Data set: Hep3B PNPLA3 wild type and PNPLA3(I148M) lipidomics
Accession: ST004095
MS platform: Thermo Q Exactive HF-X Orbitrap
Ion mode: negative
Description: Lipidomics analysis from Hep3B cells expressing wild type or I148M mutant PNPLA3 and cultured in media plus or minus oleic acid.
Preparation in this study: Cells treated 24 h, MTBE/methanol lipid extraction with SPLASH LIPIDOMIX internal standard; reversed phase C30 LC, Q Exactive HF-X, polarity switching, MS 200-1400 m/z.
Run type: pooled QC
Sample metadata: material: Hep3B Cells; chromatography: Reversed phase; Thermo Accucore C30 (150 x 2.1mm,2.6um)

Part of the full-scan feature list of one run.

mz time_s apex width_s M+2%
657.4988 558 1.2e5 6 -
794.5555 558 7.8e4 18 -
203.0596 558 5.2e4 30 -
898.5607 559 2.9e5 12 23
214.4612 559 9.1e4 7 -
844.5695 559 5.0e4 13 -
678.4709 560 6.8e4 7 -
559.4002 560 6.1e4 9 -
703.5907 560 5.2e4 24 -
731.4847 560 4.5e4 5 -
1054.6528 561 2.6e5 7 25
634.4454 561 9.9e4 9 -
590.4189 561 4.7e4 6 -
916.5323 563 6.9e4 15 -
831.5030 563 7.8e4 5 -
756.4817 563 6.1e4 8 -
748.1360 563 4.1e4 5 -
940.5666 564 2.6e5 6 19
1020.4638 564 5.0e4 13 -
890.4500 564 4.7e4 9 -
210.9687 564 4.4e4 23 -
869.5217 564 4.1e4 10 -
230.9859 564 3.9e4 7 -
751.5231 565 2.3e5 20 -
828.4796 565 2.0e5 9 -
949.5070 565 1.6e5 6 -
214.4634 565 1.2e5 9 -
788.5252 565 6.0e4 15 -
215.0921 565 5.8e4 11 -
836.5454 566 3.2e5 13 -
804.5209 566 2.1e5 8 -
817.5047 566 2.0e5 19 -
1287.7425 566 1.1e5 5 -
1086.6806 566 8.1e4 5 -
878.4717 566 7.1e4 22 -
1017.4983 566 5.5e4 22 -
918.5465 566 5.4e4 14 -
946.4590 566 5.3e4 17 -
907.4907 566 4.5e4 5 -
474.2860 566 4.1e4 15 -
